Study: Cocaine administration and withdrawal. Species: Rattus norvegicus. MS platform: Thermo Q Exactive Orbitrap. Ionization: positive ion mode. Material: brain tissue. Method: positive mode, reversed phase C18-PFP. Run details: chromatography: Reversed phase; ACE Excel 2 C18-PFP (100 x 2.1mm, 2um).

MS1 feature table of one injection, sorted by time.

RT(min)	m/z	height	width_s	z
4.55	905.0	3.0e4	3	-
4.55	917.5	2.7e4	3	-
4.56	573.1	9.4e4	2	-
4.56	332.0	4.1e4	2	-
4.56	564.4	3.0e4	1	-
4.56	329.8	2.5e4	8	-
4.56	330.9	7.3e4	2	-
4.56	314.2	4.5e4	2	-
4.56	579.9	4.3e4	1	1
4.56	566.9	3.4e4	2	-
4.56	895.6	3.1e4	3	-
4.57	584.2	9.0e4	2	1
4.57	239.1	4.2e4	3	-
4.57	840.5	3.6e4	3	-
4.57	586.4	3.6e4	2	-
4.58	192.2	1.2e5	2	-
4.58	595.2	8.1e4	2	1
4.58	895.3	7.3e4	3	1
4.58	582.2	4.3e4	2	1
4.58	822.0	4.1e4	3	-
4.58	577.9	3.9e4	4	-
4.58	831.4	3.6e4	4	-
4.58	261.2	3.2e4	3	-
4.58	834.7	2.8e4	4	1
4.59	827.3	3.7e4	4	-
4.59	578.2	3.6e4	2	-
4.59	803.6	2.9e4	1	-
4.59	842.5	2.9e4	3	-
4.59	606.1	5.8e4	3	-
4.59	597.6	3.7e4	3	-
4.59	911.5	3.3e4	4	-
4.59	934.7	3.0e4	3	-
4.60	608.6	3.9e4	2	1
4.60	879.7	3.6e4	2	-
4.60	406.5	3.1e4	2	-
4.60	607.5	2.8e4	2	-
4.61	211.1	5.6e4	2	-
4.61	629.2	4.8e4	3	-
4.61	506.2	3.8e4	3	1
4.61	628.0	3.3e4	2	-
4.61	881.1	2.5e4	4	-
4.62	389.3	3.2e4	2	-
4.62	511.7	2.6e4	4	-
4.62	619.6	2.5e4	2	-
4.62	636.1	2.5e4	3	-
4.63	205.1	4.0e4	4	-
4.63	317.3	3.8e4	3	-
4.63	630.5	3.7e4	3	-
4.63	316.3	3.6e4	3	-
4.63	315.3	3.2e4	1	-
4.63	525.0	2.9e4	2	-
4.64	208.1	6.0e4	4	-
4.64	661.0	4.7e4	1	-
4.64	657.2	4.1e4	2	1
4.64	515.1	3.9e4	2	-
4.64	394.7	2.6e4	3	-
4.64	641.5	2.5e4	3	-
4.64	532.6	4.7e4	3	-
4.64	519.0	3.3e4	3	-
4.64	650.2	3.2e4	3	1
4.65	964.9	8.6e4	4	-
4.65	672.1	5.1e4	1	-
4.65	673.4	4.1e4	4	-
4.65	539.0	3.4e4	2	-
4.66	550.5	9.4e4	2	1
4.66	694.3	5.8e4	2	-
4.66	541.7	5.3e4	2	-
4.66	542.4	5.2e4	3	-
4.66	533.4	3.8e4	2	-
4.66	536.5	3.0e4	2	-
4.67	560.0	7.6e4	2	-
4.67	561.1	5.1e4	2	1
4.67	679.1	3.1e4	3	-
4.67	555.6	2.7e4	4	1
4.67	564.5	4.5e4	2	-
4.67	545.1	3.7e4	2	-
4.67	557.4	2.9e4	3	-
4.67	558.4	2.9e4	2	-
4.68	567.7	9.0e4	2	1
4.68	559.2	4.2e4	3	-
4.68	717.7	4.2e4	3	-
4.68	212.3	4.1e4	2	-
4.68	563.0	3.5e4	3	-
4.68	705.2	3.4e4	1	-
4.68	569.4	3.0e4	3	1
4.69	586.4	5.5e4	2	-
4.69	572.7	5.2e4	2	1
4.69	585.5	4.9e4	3	-
4.69	727.2	3.3e4	1	-
4.69	716.8	3.0e4	2	-
4.70	594.4	8.1e4	3	-
4.70	587.4	4.4e4	2	-
4.70	571.7	4.0e4	2	-
4.70	576.3	3.5e4	3	-
4.70	718.0	3.3e4	4	-
4.70	242.3	4.7e4	3	-
4.70	591.4	4.0e4	3	-
4.70	592.5	2.8e4	3	-
4.71	599.6	3.8e4	3	-
4.71	598.4	3.7e4	2	-
